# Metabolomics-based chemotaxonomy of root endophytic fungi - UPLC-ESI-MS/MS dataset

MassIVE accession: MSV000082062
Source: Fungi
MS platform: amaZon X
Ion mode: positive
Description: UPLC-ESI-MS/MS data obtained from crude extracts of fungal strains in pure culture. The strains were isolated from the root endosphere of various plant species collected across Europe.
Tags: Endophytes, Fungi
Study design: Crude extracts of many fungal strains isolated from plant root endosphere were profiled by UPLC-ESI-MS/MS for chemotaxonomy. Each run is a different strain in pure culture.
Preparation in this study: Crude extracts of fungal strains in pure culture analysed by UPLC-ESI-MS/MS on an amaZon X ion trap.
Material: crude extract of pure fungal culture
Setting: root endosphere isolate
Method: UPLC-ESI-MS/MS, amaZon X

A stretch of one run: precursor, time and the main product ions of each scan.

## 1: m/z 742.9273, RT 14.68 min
1) '663.339','1.00'
2) '664.315','0.39'
3) '607.270','0.13'
4) '608.294','0.09'
5) '675.286','0.08'
6) '665.280','0.04'
7) '663.797','0.02'
8) '552.147','0.02'
9) '665.745','0.01'
10) '551.173','0.01'

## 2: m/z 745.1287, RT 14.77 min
1) '663.332','1.00'
2) '664.339','0.43'
3) '607.357','0.15'
4) '665.329','0.11'
5) '608.276','0.07'
6) '663.918','0.03'
7) '661.257','0.02'
8) '609.415','0.02'
9) '551.239','0.02'
10) '675.326','0.01'
11) '666.388','0.01'

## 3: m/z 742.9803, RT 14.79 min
1) '663.332','1.00'
2) '664.321','0.19'
3) '607.267','0.14'
4) '608.270','0.07'
5) '663.870','0.03'

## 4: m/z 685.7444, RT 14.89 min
1) '603.329','1.00'
2) '421.084','0.46'
3) '618.522','0.44'
4) '489.115','0.36'
5) '604.399','0.30'
6) '599.148','0.29'
7) '602.678','0.19'
8) '408.114','0.18'
9) '306.210','0.16'
10) '669.397','0.16'
11) '274.958','0.12'
12) '668.395','0.11'
13) '532.114','0.10'
14) '667.486','0.05'

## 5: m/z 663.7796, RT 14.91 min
1) '607.257','1.00'
2) '551.185','0.85'
3) '495.137','0.31'
4) '608.215','0.21'
5) '606.924','0.13'
6) '552.139','0.11'
7) '496.119','0.11'
8) '583.085','0.07'
9) '406.973','0.06'
10) '603.335','0.06'
11) '552.277','0.05'
12) '497.048','0.04'
13) '609.401','0.04'
14) '231.897','0.04'

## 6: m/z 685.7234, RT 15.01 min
1) '667.272','1.00'
2) '419.272','0.93'
3) '617.303','0.85'
4) '515.195','0.84'
5) '307.022','0.66'
6) '559.334','0.62'
7) '373.022','0.55'
8) '602.959','0.49'
9) '605.261','0.47'
10) '356.960','0.41'
11) '669.429','0.27'
12) '622.272','0.24'
13) '514.975','0.23'
14) '405.115','0.23'

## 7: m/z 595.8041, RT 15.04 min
1) '551.397','1.00'
2) '339.091','0.90'
3) '465.303','0.90'
4) '579.335','0.36'
5) '331.209','0.36'
6) '416.990','0.36'
7) '469.240','0.22'
8) '440.960','0.18'
9) '576.491','0.18'
10) '375.958','0.15'
11) '286.927','0.08'
12) '492.674','0.04'
13) '367.042','0.02'

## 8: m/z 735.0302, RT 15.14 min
1) '456.177','1.00'
2) '474.233','0.46'
3) '478.207','0.44'
4) '457.151','0.34'
5) '235.995','0.15'
6) '496.202','0.14'
7) '475.183','0.11'
8) '479.118','0.11'
9) '497.140','0.05'
10) '476.138','0.04'
11) '655.418','0.04'
12) '480.288','0.03'
13) '654.331','0.03'
14) '572.287','0.02'

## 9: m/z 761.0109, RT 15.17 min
1) '480.190','1.00'
2) '498.174','0.48'
3) '482.181','0.46'
4) '481.156','0.28'
5) '478.163','0.28'
6) '500.213','0.24'
7) '499.269','0.20'
8) '236.009','0.18'
9) '483.174','0.11'
10) '479.200','0.11'
11) '496.183','0.07'
12) '501.258','0.06'
13) '379.164','0.03'
14) '462.987','0.03'

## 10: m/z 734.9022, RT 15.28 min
1) '572.353','1.00'
2) '456.193','0.97'
3) '474.274','0.74'
4) '554.440','0.67'
5) '555.379','0.54'
6) '478.163','0.36'
7) '573.314','0.36'
8) '394.373','0.21'
9) '457.129','0.19'
10) '556.434','0.18'
11) '479.156','0.15'
12) '475.237','0.15'
13) '257.158','0.14'
14) '573.499','0.13'

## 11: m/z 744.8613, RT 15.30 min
1) '664.321','1.00'
2) '576.928','0.43'
3) '726.647','0.32'
4) '566.272','0.31'
5) '513.710','0.26'
6) '663.231','0.23'
7) '667.181','0.23'
8) '654.491','0.21'
9) '725.217','0.21'
10) '665.196','0.18'
11) '515.210','0.12'
12) '657.427','0.10'
13) '271.146','0.10'
14) '312.959','0.09'

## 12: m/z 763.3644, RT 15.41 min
1) '681.322','1.00'
2) '529.209','0.84'
3) '547.281','0.75'
4) '530.149','0.39'
5) '682.339','0.33'
6) '413.141','0.30'
7) '548.191','0.24'
8) '680.948','0.24'
9) '683.271','0.16'
10) '414.107','0.09'
11) '547.931','0.08'
12) '681.914','0.08'
13) '545.286','0.06'
14) '531.227','0.06'

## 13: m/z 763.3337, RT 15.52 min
1) '548.128','1.00'
2) '498.397','0.40'
3) '505.990','0.40'
4) '681.337','0.38'
5) '665.240','0.36'
6) '529.149','0.30'
7) '622.438','0.30'
8) '746.521','0.27'
9) '719.419','0.26'
10) '643.332','0.23'
11) '413.147','0.22'
12) '682.328','0.18'
13) '621.305','0.17'
14) '548.541','0.16'

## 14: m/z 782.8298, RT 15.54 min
1) '599.331','1.00'
2) '501.147','0.90'
3) '600.212','0.73'
4) '499.209','0.71'
5) '460.990','0.57'
6) '723.528','0.50'
7) '520.365','0.48'
8) '585.210','0.47'
9) '693.241','0.44'
10) '727.428','0.38'
11) '317.084','0.37'
12) '438.961','0.30'
13) '600.411','0.30'
14) '545.382','0.30'

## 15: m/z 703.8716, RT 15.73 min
1) '418.962','1.00'
2) '569.349','0.97'
3) '621.350','0.40'
4) '623.361','0.21'
5) '570.114','0.21'
6) '622.352','0.18'
7) '664.522','0.11'
8) '563.402','0.11'
9) '570.368','0.08'
10) '635.414','0.08'
11) '622.996','0.07'
12) '263.076','0.07'
13) '571.217','0.06'
14) '419.976','0.06'

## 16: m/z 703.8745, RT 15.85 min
1) '418.914','1.00'
2) '635.359','0.91'
3) '636.400','0.38'
4) '622.292','0.37'
5) '570.285','0.34'
6) '564.351','0.31'
7) '569.269','0.29'
8) '621.250','0.25'
9) '264.928','0.22'
10) '593.522','0.19'
11) '623.336','0.19'
12) '563.439','0.18'
13) '545.397','0.18'
14) '282.928','0.14'

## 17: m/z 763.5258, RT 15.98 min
1) '482.179','1.00'
2) '480.136','0.49'
3) '483.158','0.28'
4) '682.334','0.27'
5) '681.153','0.25'
6) '498.140','0.20'
7) '481.194','0.20'
8) '499.171','0.18'
9) '681.963','0.18'
10) '546.395','0.17'
11) '683.465','0.17'
12) '500.147','0.16'
13) '484.178','0.14'
14) '498.346','0.13'

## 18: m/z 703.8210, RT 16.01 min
1) '418.997','1.00'
2) '563.511','0.90'
3) '569.350','0.89'
4) '648.678','0.66'
5) '564.585','0.62'
6) '334.303','0.58'
7) '478.210','0.43'
8) '644.304','0.43'
9) '425.178','0.42'
10) '290.959','0.39'
11) '351.897','0.28'
12) '561.274','0.26'
13) '635.236','0.25'
14) '545.397','0.25'

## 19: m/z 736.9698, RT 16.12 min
1) '456.179','1.00'
2) '474.214','0.45'
3) '480.200','0.44'
4) '457.188','0.23'
5) '236.015','0.16'
6) '481.145','0.14'
7) '475.316','0.12'
8) '498.111','0.09'
9) '538.279','0.05'
10) '482.151','0.04'
11) '458.238','0.04'
12) '556.272','0.04'
13) '556.448','0.04'
14) '574.532','0.03'

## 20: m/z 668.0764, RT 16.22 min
1) '587.294','1.00'
2) '586.336','0.79'
3) '588.345','0.18'
4) '587.679','0.02'
5) '463.022','0.01'
6) '479.084','0.01'
7) '589.461','0.01'

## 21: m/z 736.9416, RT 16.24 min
1) '456.170','1.00'
2) '480.153','0.54'
3) '474.185','0.46'
4) '457.180','0.24'
5) '235.923','0.20'
6) '498.219','0.17'
7) '481.138','0.17'
8) '475.151','0.09'
9) '458.251','0.09'
10) '475.356','0.07'
11) '538.502','0.06'
12) '499.140','0.05'
13) '667.245','0.04'
14) '557.366','0.03'

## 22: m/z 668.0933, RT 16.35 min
1) '587.299','1.00'
2) '589.181','0.17'
3) '586.215','0.15'
4) '242.952','0.13'
5) '603.397','0.06'
6) '588.302','0.06'
7) '314.913','0.05'
8) '614.055','0.05'
9) '586.345','0.05'
10) '507.241','0.04'
11) '326.959','0.03'
12) '530.240','0.03'
13) '418.928','0.02'
14) '495.208','0.02'

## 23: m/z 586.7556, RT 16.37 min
1) '530.240','1.00'
2) '474.067','0.89'
3) '475.247','0.11'
4) '531.222','0.09'
5) '318.178','0.07'
6) '329.350','0.06'
7) '278.053','0.06'
8) '352.115','0.05'
9) '249.020','0.03'

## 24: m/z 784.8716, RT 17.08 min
1) '751.429','1.00'
2) '529.320','0.97'
3) '722.471','0.89'
4) '527.262','0.80'
5) '702.698','0.73'
6) '501.184','0.66'
7) '503.250','0.56'
8) '502.219','0.53'
9) '697.460','0.50'
10) '725.241','0.50'
11) '728.897','0.49'
12) '782.772','0.49'
13) '740.539','0.45'
14) '738.336','0.44'

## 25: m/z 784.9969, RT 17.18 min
1) '722.491','1.00'
2) '517.026','0.62'
3) '740.561','0.60'
4) '724.272','0.59'
5) '538.959','0.59'
6) '722.798','0.58'
7) '501.991','0.54'
8) '699.928','0.54'
9) '702.553','0.53'
10) '701.115','0.51'
11) '768.809','0.50'
12) '600.428','0.48'
13) '765.305','0.42'
14) '720.367','0.35'

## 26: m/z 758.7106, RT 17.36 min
1) '577.443','1.00'
2) '575.337','0.83'
3) '739.329','0.78'
4) '739.570','0.65'
5) '598.523','0.33'
6) '496.234','0.31'
7) '618.589','0.27'
8) '666.213','0.27'
9) '595.803','0.23'
10) '576.366','0.17'
11) '732.778','0.16'
12) '573.311','0.16'
13) '618.053','0.15'
14) '741.870','0.15'

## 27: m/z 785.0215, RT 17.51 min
1) '554.929','1.00'
2) '510.976','0.92'
3) '317.928','0.73'
4) '502.059','0.64'
5) '512.078','0.60'
6) '513.209','0.50'
7) '766.022','0.49'
8) '520.240','0.30'
9) '747.215','0.25'
10) '529.207','0.22'
11) '692.146','0.22'
12) '772.312','0.20'
13) '685.396','0.18'
14) '473.021','0.13'

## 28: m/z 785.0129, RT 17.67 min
1) '553.178','1.00'
2) '511.149','0.77'
3) '529.273','0.52'
4) '612.365','0.49'
5) '632.178','0.44'
6) '495.022','0.37'
7) '740.554','0.37'
8) '487.022','0.36'
9) '692.054','0.25'
10) '512.024','0.18'
11) '501.086','0.14'
12) '402.271','0.14'
13) '765.614','0.11'
14) '283.990','0.09'

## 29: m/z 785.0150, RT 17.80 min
1) '501.272','1.00'
2) '523.147','0.90'
3) '526.554','0.88'
4) '331.053','0.31'
5) '766.397','0.29'
6) '527.294','0.06'
